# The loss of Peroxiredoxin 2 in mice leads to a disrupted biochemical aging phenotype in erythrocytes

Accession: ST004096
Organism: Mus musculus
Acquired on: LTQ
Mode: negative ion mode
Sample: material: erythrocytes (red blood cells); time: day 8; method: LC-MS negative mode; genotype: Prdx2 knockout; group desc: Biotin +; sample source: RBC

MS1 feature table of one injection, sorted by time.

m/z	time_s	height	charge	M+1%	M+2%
322.9	304	1.2e3	-	-	-
543.3	304	1.2e3	-	-	-
576.0	304	1.1e3	-	-	-
612.3	304	9.2e2	-	-	-
267.3	305	9.3e3	-	-	-
544.3	305	2.0e3	1	39	-
511.6	305	1.6e3	-	-	-
430.2	305	1.3e3	-	-	-
484.6	305	1.2e3	-	-	-
645.9	305	1.2e3	-	-	-
561.2	305	1.1e3	-	-	-
822.1	305	1.1e3	-	-	-
590.5	305	1.0e3	-	-	-
420.4	305	9.1e2	-	-	-
238.3	305	3.0e3	-	-	-
352.5	305	2.0e3	-	-	-
422.8	305	1.9e3	-	-	-
453.9	305	1.9e3	-	-	-
385.0	305	1.7e3	-	-	-
820.1	305	1.5e3	-	-	-
485.5	305	1.4e3	1	45	-
635.2	305	1.3e3	-	-	-
462.5	305	1.2e3	-	-	-
654.3	305	1.1e3	-	-	-
553.2	305	1.1e3	-	-	-
542.3	305	1.0e3	-	-	-
260.2	305	1.0e3	-	-	-
698.1	305	9.7e2	-	-	-
266.4	305	1.0e4	-	-	-
147.1	305	4.1e3	-	-	-
436.9	305	1.5e3	-	-	-
766.6	305	1.1e3	-	-	-
265.3	306	4.5e3	-	-	-
207.1	306	4.0e3	-	-	-
357.9	306	2.6e3	-	-	-
478.2	306	1.7e3	-	-	-
859.7	306	1.2e3	-	-	-
530.4	306	1.1e3	-	-	-
575.5	306	9.8e2	-	-	-
606.3	306	9.6e2	-	-	-
206.3	306	1.1e4	-	-	-
327.2	306	8.9e3	-	-	-
344.2	306	4.0e3	-	-	-
237.2	306	3.2e3	-	-	-
286.8	306	3.1e3	-	-	-
431.3	306	1.7e3	-	-	-
586.1	306	1.6e3	1	61	-
885.0	306	1.2e3	-	-	-
531.5	306	1.2e3	-	-	-
458.9	306	1.2e3	-	-	-
492.0	306	1.2e3	-	-	-
432.7	306	9.9e2	-	-	-
335.1	307	7.7e3	-	-	-
373.4	307	4.1e3	-	-	-
336.2	307	3.1e3	-	-	-
877.4	307	1.8e3	-	-	-
729.1	307	1.6e3	-	-	-
576.3	307	1.5e3	-	-	-
349.6	307	1.4e3	-	-	-
677.4	307	1.2e3	-	-	-
437.5	307	1.2e3	-	-	-
509.4	307	1.1e3	-	-	-
508.1	307	1.0e3	-	-	-
418.0	307	3.8e3	-	-	-
524.4	307	2.0e3	-	-	-
857.5	307	1.9e3	-	-	-
110.3	307	1.2e3	-	-	-
379.2	308	6.1e3	-	-	-
204.2	308	1.7e3	-	-	-
525.4	308	1.5e3	-	-	-
931.2	308	1.2e3	-	-	-
883.9	308	1.1e3	-	-	-
869.4	308	1.1e3	-	-	-
273.3	308	6.4e3	-	-	-
540.3	308	2.4e3	-	-	-
468.8	308	1.7e3	-	-	-
455.4	308	1.6e3	-	-	-
405.1	308	1.5e3	-	-	-
457.1	308	1.0e3	-	-	-
518.3	308	9.8e2	-	-	-
823.3	308	9.2e2	-	-	-
263.2	309	9.6e3	-	-	-
832.0	309	5.1e3	-	-	-
451.4	309	2.4e3	-	-	-
384.6	309	2.3e3	-	-	-
712.2	309	1.9e3	-	-	-
766.3	309	1.4e3	-	-	-
420.8	309	1.3e3	-	-	-
858.6	309	1.2e3	-	-	-
571.5	309	1.2e3	-	-	-
463.3	309	9.3e2	-	-	-
370.7	309	1.2e4	-	-	-
389.4	309	5.5e3	1	38	-
375.9	309	3.6e3	-	-	-
501.2	309	3.4e3	-	-	-
387.0	309	1.7e3	-	-	-
454.4	309	1.6e3	-	-	-
301.1	309	7.8e3	1	28	-
846.2	309	2.9e3	-	-	-
734.3	309	1.3e3	-	-	-
